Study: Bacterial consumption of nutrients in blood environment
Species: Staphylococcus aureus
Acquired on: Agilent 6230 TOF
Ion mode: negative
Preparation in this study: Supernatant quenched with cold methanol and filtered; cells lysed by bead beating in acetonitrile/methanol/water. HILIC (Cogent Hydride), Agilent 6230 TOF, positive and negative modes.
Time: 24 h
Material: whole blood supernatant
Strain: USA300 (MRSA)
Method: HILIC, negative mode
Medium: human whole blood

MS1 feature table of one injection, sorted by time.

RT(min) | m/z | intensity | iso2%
4.78 | 194.063 | 1.0e4 | -
4.78 | 184.059 | 8.9e3 | -
4.78 | 242.101 | 6.5e3 | -
4.78 | 639.983 | 6.4e3 | -
4.80 | 231.944 | 2.8e4 | -
4.80 | 233.947 | 2.0e4 | -
4.80 | 155.055 | 1.5e4 | -
4.80 | 138.019 | 1.3e4 | -
4.80 | 86.986 | 1.1e4 | -
4.80 | 374.906 | 1.0e4 | -
4.80 | 493.017 | 8.4e3 | -
4.80 | 182.989 | 6.6e3 | -
4.82 | 136.984 | 1.3e4 | -
4.82 | 57.976 | 8.4e3 | -
4.82 | 224.515 | 6.3e3 | -
4.83 | 442.893 | 1.2e4 | -
4.83 | 605.143 | 6.8e3 | -
4.85 | 218.938 | 1.5e4 | -
4.85 | 707.969 | 6.8e3 | -
4.85 | 340.068 | 6.4e3 | -
4.87 | 630.891 | 8.3e3 | -
4.88 | 1022.408 | 7.7e3 | -
4.88 | 182.986 | 6.3e3 | -
4.90 | 250.963 | 6.8e3 | -
4.90 | 362.943 | 6.1e3 | -
4.95 | 136.986 | 8.2e3 | -
5.00 | 111.877 | 6.9e3 | -
5.02 | 549.079 | 1.0e4 | -
5.05 | 385.937 | 1.6e4 | -
5.05 | 301.065 | 6.1e3 | -
5.08 | 453.925 | 1.3e4 | -
5.08 | 316.012 | 1.1e4 | -
5.08 | 590.901 | 8.4e3 | -
5.10 | 318.004 | 7.5e3 | -
5.12 | 218.934 | 1.2e4 | -
5.13 | 725.374 | 1.2e4 | -
5.13 | 759.369 | 1.0e4 | -
5.17 | 962.827 | 2.6e4 | -
5.17 | 997.823 | 1.1e4 | -
5.17 | 895.342 | 1.1e4 | -
5.17 | 1099.305 | 9.5e3 | -
5.18 | 758.865 | 3.3e4 | -
5.18 | 725.874 | 1.6e4 | -
5.18 | 827.355 | 1.1e4 | -
5.18 | 1133.295 | 9.1e3 | -
5.18 | 1019.490 | 7.7e3 | -
5.18 | 1038.011 | 7.0e3 | -
5.20 | 745.482 | 3.1e4 | -
5.20 | 861.850 | 1.2e4 | -
5.20 | 1065.308 | 1.0e4 | -
5.20 | 974.160 | 7.0e3 | -
5.20 | 1155.465 | 6.6e3 | -
5.22 | 793.361 | 1.1e4 | -
5.23 | 1030.814 | 2.3e4 | -
5.23 | 1021.628 | 9.8e3 | -
5.23 | 1178.124 | 6.8e3 | -
5.25 | 622.890 | 3.0e4 | -
5.25 | 894.839 | 2.9e4 | -
5.25 | 1098.801 | 2.3e4 | -
5.25 | 997.321 | 1.0e4 | -
5.25 | 1042.150 | 8.7e3 | -
5.25 | 1110.134 | 6.8e3 | -
5.27 | 861.348 | 1.2e4 | -
5.27 | 929.335 | 1.1e4 | -
5.27 | 623.406 | 7.8e3 | -
5.27 | 1087.477 | 7.6e3 | -
5.28 | 1031.316 | 1.0e4 | -
5.28 | 1167.291 | 9.9e3 | -
5.30 | 589.900 | 1.7e4 | -
5.30 | 657.387 | 9.0e3 | -
5.30 | 317.950 | 8.9e3 | -
5.30 | 1167.792 | 5.9e3 | -
5.32 | 826.852 | 3.1e4 | -
5.32 | 963.329 | 9.9e3 | -
5.32 | 643.885 | 6.2e3 | -
5.32 | 1187.784 | 6.1e3 | -
5.32 | 1128.787 | 6.0e3 | -
5.33 | 1037.996 | 7.6e3 | -
5.35 | 1166.788 | 2.0e4 | -
5.35 | 1093.790 | 8.7e3 | -
5.35 | 759.868 | 6.1e3 | -
5.37 | 895.843 | 5.9e3 | -
5.40 | 136.983 | 8.0e3 | -
5.40 | 711.873 | 6.4e3 | -
5.43 | 963.830 | 6.1e3 | -
5.50 | 1112.257 | 7.0e3 | -
5.52 | 704.335 | 1.1e4 | -
5.52 | 840.310 | 9.1e3 | -
5.53 | 568.361 | 1.5e4 | -
5.53 | 772.323 | 1.2e4 | -
5.53 | 908.297 | 9.3e3 | -
5.53 | 1044.272 | 8.1e3 | -
5.53 | 976.284 | 7.7e3 | -
5.55 | 636.348 | 1.2e4 | -
5.55 | 136.986 | 8.0e3 | -
5.55 | 1180.245 | 6.7e3 | -
5.58 | 515.388 | 6.2e3 | -
5.60 | 566.346 | 9.1e3 | -
5.60 | 634.332 | 6.8e3 | -
5.60 | 702.321 | 6.1e3 | -
5.62 | 339.231 | 2.0e4 | -
5.63 | 181.976 | 1.2e4 | -
5.67 | 362.940 | 6.5e3 | -
5.70 | 136.983 | 1.2e4 | -
5.70 | 564.331 | 8.4e3 | -
5.70 | 1037.989 | 8.0e3 | -
5.70 | 632.317 | 7.1e3 | -
5.73 | 98.971 | 3.1e4 | -
5.73 | 212.964 | 1.5e4 | -
5.73 | 120.038 | 8.5e3 | -
5.73 | 1040.524 | 7.0e3 | -
5.75 | 676.304 | 3.0e4 | -
5.75 | 1016.240 | 1.7e4 | -
5.75 | 1142.502 | 8.2e3 | -
5.75 | 1074.516 | 7.7e3 | -
5.75 | 972.536 | 7.0e3 | -
5.77 | 744.291 | 2.6e4 | -
5.77 | 812.279 | 2.2e4 | -
5.77 | 880.266 | 1.9e4 | -
5.77 | 146.972 | 1.8e4 | -
5.77 | 948.253 | 1.7e4 | -
5.77 | 1152.214 | 1.7e4 | -
5.77 | 1084.227 | 1.6e4 | -
5.77 | 218.943 | 1.3e4 | -
5.77 | 210.968 | 1.1e4 | -
5.77 | 1006.530 | 7.8e3 | -
5.77 | 1108.509 | 7.6e3 | -
5.77 | 404.266 | 6.3e3 | -
5.78 | 340.234 | 6.7e3 | -
5.78 | 279.071 | 6.4e3 | -
5.80 | 1176.499 | 7.0e3 | -
5.85 | 240.086 | 6.2e3 | -
5.95 | 1017.816 | 7.3e3 | -
5.97 | 198.013 | 8.3e3 | -
6.00 | 813.854 | 7.0e3 | -
6.02 | 1021.654 | 1.0e4 | -
6.03 | 111.867 | 7.2e3 | -
6.03 | 250.964 | 6.5e3 | -
6.05 | 713.472 | 2.9e4 | 48
6.05 | 691.382 | 1.0e4 | -
6.05 | 740.490 | 1.0e4 | -
6.05 | 1085.803 | 7.6e3 | -
6.05 | 658.889 | 6.7e3 | -
6.07 | 1037.993 | 7.3e3 | -
6.07 | 1175.784 | 6.3e3 | -
6.08 | 1119.784 | 8.0e3 | -
6.08 | 111.860 | 6.6e3 | -
6.10 | 787.846 | 8.9e3 | -
6.10 | 617.877 | 7.0e3 | -
6.12 | 719.858 | 8.5e3 | -
6.13 | 623.419 | 6.4e3 | -
6.15 | 991.808 | 9.6e3 | 35
6.15 | 983.821 | 7.4e3 | -
6.15 | 554.903 | 7.3e3 | -
6.15 | 1035.795 | 6.1e3 | -
6.15 | 580.866 | 6.0e3 | -
6.17 | 1051.809 | 7.8e3 | -
6.17 | 522.914 | 7.0e3 | -
6.18 | 651.871 | 8.8e3 | -
6.18 | 1195.771 | 8.2e3 | -
6.18 | 1153.790 | 7.3e3 | -
6.18 | 677.879 | 6.0e3 | -
6.22 | 510.880 | 1.1e4 | -
6.22 | 1059.795 | 1.1e4 | -
6.22 | 855.833 | 9.6e3 | -
6.22 | 745.866 | 8.0e3 | -
6.22 | 847.848 | 7.5e3 | -
6.22 | 949.828 | 7.2e3 | -
6.23 | 1161.782 | 9.5e3 | -
6.25 | 957.815 | 9.9e3 | -
6.25 | 1021.637 | 9.5e3 | -
6.27 | 1025.802 | 1.0e4 | -
6.27 | 685.864 | 9.6e3 | -
6.27 | 779.860 | 7.9e3 | -
6.27 | 915.835 | 7.5e3 | -
6.27 | 623.416 | 6.9e3 | -
6.28 | 521.912 | 1.6e4 | -
6.28 | 923.821 | 9.9e3 | -
6.28 | 1127.784 | 8.7e3 | -
6.28 | 881.841 | 7.0e3 | -
6.32 | 753.851 | 1.1e4 | -
6.33 | 939.628 | 1.6e4 | -
6.35 | 813.469 | 2.9e4 | -
6.35 | 889.826 | 9.7e3 | -
6.35 | 1022.785 | 6.5e3 | -
6.37 | 821.838 | 1.0e4 | -
6.37 | 747.491 | 7.5e3 | -
6.37 | 238.930 | 6.0e3 | -
6.38 | 578.868 | 1.5e4 | -
6.38 | 646.855 | 1.5e4 | -
6.38 | 1174.780 | 1.2e4 | -
6.38 | 136.983 | 7.6e3 | -
6.40 | 1038.804 | 1.3e4 | -
6.40 | 1135.774 | 6.3e3 | -
6.43 | 630.882 | 1.7e4 | -
6.43 | 1038.007 | 6.6e3 | -
6.45 | 766.856 | 1.9e4 | -
6.45 | 902.831 | 1.6e4 | -
6.45 | 970.817 | 1.3e4 | -
6.47 | 746.485 | 2.1e4 | -
6.47 | 698.869 | 1.9e4 | -
6.47 | 936.819 | 1.1e4 | -
6.47 | 170.944 | 6.6e3 | -
6.47 | 1120.769 | 6.0e3 | -
6.48 | 834.843 | 1.8e4 | -
6.48 | 1106.792 | 1.2e4 | -
6.48 | 999.797 | 7.0e3 | -
6.50 | 732.855 | 1.3e4 | -
6.50 | 940.632 | 1.2e4 | -
6.50 | 1004.806 | 1.1e4 | -
6.50 | 1140.781 | 9.9e3 | -
6.50 | 1072.794 | 9.2e3 | -
6.50 | 761.838 | 6.1e3 | -
6.52 | 800.844 | 1.4e4 | -
6.52 | 868.831 | 1.3e4 | -
6.53 | 1182.762 | 8.4e3 | -
6.53 | 1114.772 | 7.2e3 | -
6.53 | 1067.783 | 6.4e3 | -
6.55 | 1012.795 | 1.5e4 | -
6.55 | 1080.782 | 1.4e4 | -
6.55 | 1148.770 | 1.1e4 | -
6.55 | 910.810 | 9.9e3 | -
6.55 | 829.828 | 6.0e3 | -
6.57 | 808.832 | 3.2e4 | -
6.57 | 876.820 | 2.3e4 | -
6.57 | 664.868 | 1.3e4 | -
6.57 | 693.852 | 6.2e3 | -
6.57 | 1177.753 | 6.0e3 | -
6.60 | 978.799 | 8.5e3 | -
6.60 | 1122.765 | 8.5e3 | -
6.60 | 136.984 | 7.2e3 | -
6.60 | 596.877 | 7.0e3 | -
6.60 | 1022.782 | 6.7e3 | -
6.62 | 944.807 | 2.0e4 | -
6.62 | 706.850 | 1.3e4 | -
6.62 | 1088.766 | 8.3e3 | -
6.62 | 826.832 | 6.7e3 | -
6.63 | 714.843 | 1.6e4 | -
6.63 | 782.829 | 1.3e4 | -
6.65 | 1054.776 | 9.1e3 | -
6.67 | 986.788 | 1.0e4 | -
6.67 | 1046.784 | 9.6e3 | -
6.67 | 1190.754 | 7.8e3 | -
6.67 | 1020.779 | 6.9e3 | -
6.68 | 952.790 | 7.8e3 | -
6.68 | 1156.753 | 7.2e3 | -
6.70 | 774.836 | 1.1e4 | -
6.70 | 842.821 | 1.0e4 | -
6.70 | 605.877 | 8.7e3 | -
6.70 | 1062.759 | 6.8e3 | -
6.72 | 960.780 | 1.4e4 | -
6.72 | 918.804 | 1.0e4 | -
6.72 | 741.850 | 9.9e3 | -
6.72 | 594.844 | 7.9e3 | -
6.72 | 674.859 | 6.5e3 | -
6.73 | 638.859 | 8.8e3 | -
6.73 | 606.871 | 6.9e3 | -
6.73 | 893.798 | 6.8e3 | -
6.75 | 1028.768 | 1.2e4 | -
6.75 | 1096.755 | 1.1e4 | -
6.75 | 816.814 | 9.5e3 | -
6.75 | 526.856 | 6.3e3 | -
6.75 | 826.807 | 6.3e3 | -
6.78 | 850.817 | 1.2e4 | -
6.78 | 1164.742 | 9.8e3 | -
6.78 | 884.804 | 8.8e3 | -
6.78 | 858.788 | 8.7e3 | -
6.78 | 926.779 | 8.2e3 | -
6.80 | 1138.738 | 7.2e3 | -
6.82 | 748.826 | 9.6e3 | -
6.82 | 136.988 | 6.4e3 | -
6.82 | 469.903 | 6.1e3 | -
6.82 | 1023.751 | 6.1e3 | -
6.83 | 824.806 | 2.8e4 | -
6.83 | 706.842 | 9.2e3 | -
6.83 | 1130.741 | 6.9e3 | -
6.85 | 1070.749 | 8.6e3 | -
6.85 | 1104.740 | 6.8e3 | -
6.85 | 470.896 | 6.7e3 | -
6.85 | 1172.723 | 6.3e3 | -
6.88 | 798.803 | 1.0e4 | -
6.88 | 934.777 | 8.7e3 | -
6.88 | 1002.763 | 8.4e3 | -
6.90 | 756.819 | 3.2e4 | -
6.90 | 680.840 | 9.7e3 | -
6.90 | 968.762 | 7.6e3 | -
6.90 | 825.810 | 7.1e3 | -
6.92 | 892.793 | 2.0e4 | -
6.92 | 662.829 | 1.1e4 | -
6.92 | 994.759 | 8.0e3 | -
6.92 | 1022.756 | 6.9e3 | -
6.93 | 866.789 | 1.0e4 | -
6.93 | 1112.730 | 9.5e3 | -
6.95 | 774.818 | 8.4e3 | -
6.95 | 654.831 | 7.4e3 | -
6.97 | 154.974 | 1.3e4 | -
6.97 | 689.836 | 8.4e3 | -
6.98 | 1038.004 | 8.0e3 | -
6.98 | 706.829 | 7.7e3 | -
7.00 | 730.816 | 1.1e4 | -
7.00 | 790.805 | 9.0e3 | -
7.00 | 1180.724 | 8.6e3 | -
7.00 | 568.361 | 6.4e3 | -
7.02 | 976.754 | 1.2e4 | -
7.02 | 690.832 | 7.1e3 | -
7.02 | 910.783 | 6.4e3 | -
7.02 | 1154.708 | 5.9e3 | -
7.03 | 908.767 | 1.6e4 | -
7.03 | 900.774 | 6.9e3 | -
7.03 | 638.836 | 6.9e3 | -
7.05 | 301.064 | 8.6e3 | -
7.05 | 942.748 | 6.8e3 | -
7.05 | 940.670 | 6.0e3 | -
7.07 | 1044.742 | 1.0e4 | -
7.07 | 1018.737 | 7.2e3 | -
7.07 | 758.822 | 6.6e3 | -
7.07 | 842.782 | 6.6e3 | -
7.07 | 1146.710 | 6.0e3 | -
7.08 | 1010.732 | 6.3e3 | -
7.10 | 992.728 | 9.9e3 | -
7.10 | 1196.693 | 6.7e3 | -
7.10 | 402.908 | 6.5e3 | -
7.12 | 1128.705 | 8.5e3 | -
7.12 | 1120.716 | 7.3e3 | -
7.12 | 212.959 | 5.9e3 | -
7.13 | 840.780 | 2.1e4 | -
7.17 | 722.817 | 9.4e3 | -
7.17 | 1052.726 | 6.5e3 | -
7.17 | 1078.731 | 6.4e3 | -
7.17 | 334.922 | 6.1e3 | -
7.17 | 170.944 | 6.1e3 | -
7.20 | 136.985 | 8.7e3 | -
7.20 | 1022.714 | 8.5e3 | -
7.20 | 764.801 | 7.8e3 | -
7.20 | 950.750 | 6.8e3 | -
7.20 | 182.986 | 6.0e3 | -
7.22 | 1021.626 | 1.1e4 | -
7.22 | 882.764 | 7.7e3 | -
7.22 | 841.784 | 6.9e3 | -
7.23 | 302.999 | 1.3e4 | -
7.23 | 773.797 | 7.8e3 | -
7.23 | 696.813 | 7.6e3 | -
7.23 | 676.306 | 7.2e3 | -
7.23 | 211.081 | 6.5e3 | -
7.23 | 140.986 | 6.3e3 | -
7.23 | 984.735 | 6.1e3 | -
7.23 | 132.867 | 6.0e3 | -
7.25 | 301.000 | 2.9e4 | -
7.25 | 216.933 | 2.8e4 | -
7.25 | 218.933 | 2.1e4 | -
7.25 | 540.329 | 1.6e4 | -
7.25 | 1060.715 | 8.8e3 | -
7.25 | 832.788 | 7.6e3 | -
7.27 | 1026.715 | 6.3e3 | -
7.27 | 266.931 | 6.0e3 | -
7.28 | 608.317 | 1.0e4 | -
7.30 | 231.945 | 8.0e3 | -
7.30 | 738.794 | 7.7e3 | -
7.30 | 316.011 | 7.5e3 | -
7.30 | 916.750 | 6.6e3 | -
7.32 | 180.051 | 3.0e4 | -
7.32 | 774.797 | 8.2e3 | -
7.32 | 215.020 | 7.8e3 | -
7.32 | 874.764 | 7.2e3 | -
7.33 | 924.740 | 1.4e4 | 42
7.35 | 772.793 | 2.8e4 | -
7.35 | 814.775 | 9.0e3 | -
7.35 | 790.783 | 8.4e3 | -
7.35 | 1144.681 | 6.6e3 | -
7.40 | 198.012 | 6.4e3 | -
7.42 | 1035.735 | 7.1e3 | -
7.43 | 780.773 | 7.5e3 | -
7.43 | 822.752 | 7.1e3 | -
7.45 | 738.778 | 8.3e3 | -
7.45 | 1037.995 | 7.6e3 | -
7.45 | 864.732 | 6.2e3 | -
7.47 | 1026.690 | 7.1e3 | -
7.48 | 942.714 | 8.1e3 | -
7.48 | 111.868 | 6.9e3 | -
7.48 | 712.787 | 6.8e3 | -
7.48 | 941.708 | 6.5e3 | -
7.48 | 1110.659 | 6.2e3 | -
7.52 | 1092.663 | 8.6e3 | -
7.55 | 762.764 | 8.7e3 | -
7.57 | 791.488 | 1.3e4 | -
7.57 | 846.728 | 7.5e3 | -
7.57 | 686.772 | 7.4e3 | -
7.58 | 956.690 | 1.5e4 | -
7.58 | 738.766 | 1.1e4 | -
7.58 | 670.784 | 6.9e3 | -
7.58 | 873.732 | 6.8e3 | -
7.60 | 906.695 | 8.3e3 | -
7.62 | 958.702 | 7.7e3 | -
7.62 | 792.491 | 7.1e3 | -
7.62 | 514.893 | 6.3e3 | -
7.63 | 502.843 | 1.0e4 | -
7.63 | 434.855 | 9.0e3 | -
7.63 | 805.745 | 8.1e3 | -
7.63 | 1025.679 | 6.9e3 | -
7.65 | 350.894 | 9.5e3 | -
